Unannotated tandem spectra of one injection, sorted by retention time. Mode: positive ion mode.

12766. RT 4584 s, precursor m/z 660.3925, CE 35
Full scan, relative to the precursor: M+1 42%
607.3098 100
463.3934 84
445.4005 17
618.9448 3

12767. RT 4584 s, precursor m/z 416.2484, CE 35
380.9115 100
398.7527 41
397.8691 24
335.2234 11
370.1917 7
279.2510 7
215.2232 6
365.3137 4
356.2141 4
387.0524 4
273.8860 4
369.3369 4
134.0685 3
122.9242 3

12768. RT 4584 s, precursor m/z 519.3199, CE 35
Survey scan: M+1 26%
502.2840 100
184.9947 27
186.0345 8

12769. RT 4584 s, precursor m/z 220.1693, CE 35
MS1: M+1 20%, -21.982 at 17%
122.0297 100
104.9669 46
202.2592 13
178.8174 13
95.1128 6

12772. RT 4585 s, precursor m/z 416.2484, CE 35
381.0386 100
398.3120 35
399.0580 25
380.1027 25
367.0551 8
371.1247 6
309.1218 5
277.0401 5
339.1464 5
407.4293 5
396.9619 4
370.0813 4
330.2612 4
171.8078 4
231.0345 4
342.1783 3
313.9398 3
214.0548 3

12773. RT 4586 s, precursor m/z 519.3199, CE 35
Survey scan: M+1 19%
502.3152 100
184.9705 27
186.0118 7

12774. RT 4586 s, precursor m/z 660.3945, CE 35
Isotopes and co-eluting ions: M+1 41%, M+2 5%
607.3409 100
463.3511 95
445.4673 21

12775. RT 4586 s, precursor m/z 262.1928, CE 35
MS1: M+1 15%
244.0724 100
146.0376 81
247.0516 70
234.1039 65
206.1521 65
164.0540 32
145.0328 29
162.9960 20
216.1490 16
226.1691 13
253.2221 12
130.0233 12
199.9433 11
245.2093 11
192.0680 9
153.9242 8
131.0252 7
176.9344 6
218.2767 5
190.2121 5
107.0020 5
216.8842 5
207.0563 4
172.9775 4

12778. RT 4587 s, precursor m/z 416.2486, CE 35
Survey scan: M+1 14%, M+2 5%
380.9135 100
354.3037 9
397.8523 9
268.0750 8
399.3210 7
375.2872 7
150.9792 6
340.3639 5
184.0109 5
232.1644 4
316.3560 4
309.8692 4
387.9793 3
253.7559 3
369.2529 3
379.9279 3
401.9919 3

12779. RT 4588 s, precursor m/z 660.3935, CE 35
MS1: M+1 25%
607.3032 100
463.3500 98
445.5063 18
624.9670 4
589.2692 3

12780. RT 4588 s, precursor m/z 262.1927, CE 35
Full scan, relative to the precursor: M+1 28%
206.1064 100
146.0468 83
145.1507 76
244.1385 64
163.0236 43
220.9935 36
234.2511 35
247.0428 32
216.2070 29
220.0913 27
204.0688 25
163.8909 24
203.2136 19
131.8877 19
176.9455 18
157.0983 14
245.0393 13
148.9723 12
170.0926 11
186.2409 10
226.1555 10
187.9576 10
189.0902 9
148.0987 9
147.1785 8
151.1175 8
218.2112 7
192.0214 6

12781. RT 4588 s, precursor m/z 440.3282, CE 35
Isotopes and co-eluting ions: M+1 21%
422.4047 100
366.6904 88
409.7851 49
399.3220 45
423.1378 43
240.1326 41
241.0331 39
238.1119 37
367.6980 36
272.2511 31
312.2291 31
413.4444 31
329.7991 20
371.4413 19
324.6581 19
394.3686 15
405.4883 14
225.0185 14
221.1893 13
397.2068 13

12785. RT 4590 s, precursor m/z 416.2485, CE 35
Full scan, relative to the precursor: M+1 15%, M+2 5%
399.4750 100
381.2875 67
398.7717 64
371.0371 57
227.0466 47
382.0225 33
295.0754 30
328.9685 30
140.9984 25
320.9852 24
274.0267 24
326.9355 23
175.1272 22
341.3086 22
212.8447 18
403.4836 17
387.1703 16
374.1495 15
297.2157 14
318.2039 14
225.0780 14
291.2680 13
234.2429 13
282.1837 12
181.0154 12
137.1583 12
151.1638 11
251.1031 11

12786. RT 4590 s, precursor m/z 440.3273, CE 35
422.2632 100
423.5119 62
411.2984 30
368.3999 28
396.4572 22
413.4044 21
394.3038 20
410.2299 16
305.0660 14
425.1926 13
391.1678 13
298.1334 13
362.3569 12
331.2714 12
281.2194 11
395.2392 11
266.2080 10
270.2802 9
380.3327 8
164.1277 8
297.2141 7
186.8462 7

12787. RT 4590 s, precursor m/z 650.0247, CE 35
632.3157 100
631.3575 88
429.1512 74
271.1581 60
604.3174 53
603.4307 51
332.1575 43
507.8410 40
517.2210 27
590.8049 27
605.5147 27
519.4623 26
596.1557 23
629.8632 20
561.0215 19
308.7729 19
567.1595 18
303.0775 18
324.2790 17
551.3625 16
351.3931 16
503.3429 15
610.3439 15
536.4402 15
613.0650 15
457.4497 14
377.3803 14
547.2454 13

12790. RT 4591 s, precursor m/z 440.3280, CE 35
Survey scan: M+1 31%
422.2393 100
395.3748 96
417.8521 70
380.4409 65
420.1124 63
239.2742 57
354.7936 56
409.3167 51
297.3659 44
340.1667 43
227.1385 41
174.1106 40
272.3365 39
205.0187 38
376.9443 34
400.0495 33
411.3537 31
357.2036 29
338.4194 26
331.9847 26
210.0301 24
296.3240 22
246.0313 20
317.2912 20
323.1206 20
187.2063 20
188.0032 20
381.2342 18

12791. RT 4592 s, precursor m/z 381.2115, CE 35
363.2502 100
251.1388 16
293.1979 9
337.1478 9
321.1660 7
279.0228 7
309.1435 7
323.3231 7
335.3395 6
344.2420 5
222.7556 5
287.0921 5
339.1875 5
328.3271 4
209.1337 4
294.2382 3

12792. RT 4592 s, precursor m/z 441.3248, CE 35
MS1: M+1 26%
222.1259 100
425.4027 59
221.1905 51
397.2860 51
223.0792 46
297.3478 17
205.1293 17
369.1505 15
407.2023 11
323.2623 11
312.9987 11
311.1180 10
181.1351 10
385.2424 9
339.1459 9
355.3486 9
379.1454 8
413.1832 7
426.2081 7
434.1554 7
255.1755 6
383.2883 6
177.1313 6
402.6707 6
307.3012 5
395.1035 5
293.2442 5
249.7623 5

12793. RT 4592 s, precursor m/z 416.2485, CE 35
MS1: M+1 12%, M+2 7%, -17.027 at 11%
399.1294 100
382.1086 48
400.1629 22
381.1314 19
251.2331 19
329.3359 18
324.7455 15
373.1960 13
279.1471 13
351.3723 11
389.1739 10
134.8233 10
192.1506 10
145.1203 10
335.3708 9
402.2298 9
309.2223 8
353.0957 8
387.1758 8
252.7809 8
191.0807 7
263.0812 7
295.2792 7
285.2813 7
371.3818 7
360.7183 6
397.4144 6
292.3486 6

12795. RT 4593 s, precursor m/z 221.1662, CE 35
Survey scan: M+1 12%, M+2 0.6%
122.9640 100
104.9431 24

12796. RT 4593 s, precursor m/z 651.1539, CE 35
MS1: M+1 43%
271.0705 100
519.0273 61
565.0900 5
433.0702 5
475.0930 3

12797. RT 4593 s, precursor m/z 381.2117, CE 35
363.1519 100
250.9872 22
321.1302 15
323.2943 12
261.1937 6
339.1602 6
293.2991 5
372.3888 5
147.0072 5
130.9586 4
189.2039 4
231.0891 3
218.8603 3
359.3134 3

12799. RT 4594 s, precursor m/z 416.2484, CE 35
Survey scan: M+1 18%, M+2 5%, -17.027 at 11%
399.4010 100
382.3189 82
356.9968 54
359.1142 37
332.9349 34
269.0141 32
227.2737 32
329.2963 29
343.3358 27
400.1687 25
199.0156 22
340.3173 21
203.0551 21
371.2317 21
325.0280 20
252.3063 20
241.1564 19
179.1676 18
211.1775 18
197.1931 16
373.2315 15
402.1542 14
363.4160 14
260.2453 14
158.9778 13
207.2562 13
184.9559 13
243.9412 11

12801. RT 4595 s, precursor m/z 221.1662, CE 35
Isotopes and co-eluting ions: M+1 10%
122.9806 100
104.9201 26

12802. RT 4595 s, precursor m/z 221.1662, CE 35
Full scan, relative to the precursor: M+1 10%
123.9939 100
122.9776 81
105.9469 24
105.0153 21

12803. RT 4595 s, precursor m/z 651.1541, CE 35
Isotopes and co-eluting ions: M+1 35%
271.0589 100
519.0660 61
433.0731 6
565.0507 5

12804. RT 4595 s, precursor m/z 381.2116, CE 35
363.2903 100
251.0705 18
267.0509 9
223.1635 6
123.0214 6
323.1972 6
190.9948 6
295.1025 5
337.1325 4
321.1027 4
345.1981 4
353.2441 4
180.9169 3
367.1330 3
207.0618 3
309.2217 3

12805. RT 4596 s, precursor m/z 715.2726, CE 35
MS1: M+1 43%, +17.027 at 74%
383.2137 100
671.4863 99
583.1030 98
697.7374 80
325.1012 68
654.5318 53
321.2646 47
614.1964 38
407.1749 37
365.2259 36
695.9973 35
535.2183 32
410.6808 28
625.4923 27
329.3036 26
256.7368 26
417.0817 26
533.2310 26
291.1628 24
507.2537 24
445.2725 22
543.3961 22
666.9158 22
551.4565 22
487.3832 22
584.9440 21
641.0615 21
339.0811 21

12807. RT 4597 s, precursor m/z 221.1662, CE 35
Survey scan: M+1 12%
122.9827 100
104.9129 25

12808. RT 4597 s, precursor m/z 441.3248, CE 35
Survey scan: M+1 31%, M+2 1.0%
221.2530 100
423.1379 20
311.2719 10
337.2426 7
315.2678 6
367.8026 6
411.4057 5
352.9039 5
189.1589 4
305.0584 4
199.1006 4
222.1006 4
174.9268 4
293.1745 4
413.2626 3

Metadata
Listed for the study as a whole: Petroselinum crispum, blank sample
Acquired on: LTQ-FT (Thermo Fisher Scientific)
Run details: treatment: greenhouse grown, 15N labeled; cultivar: Paramount; tissue: shoot; organism: Petroselinum crispum
Study: LC-MS analysis of parsley
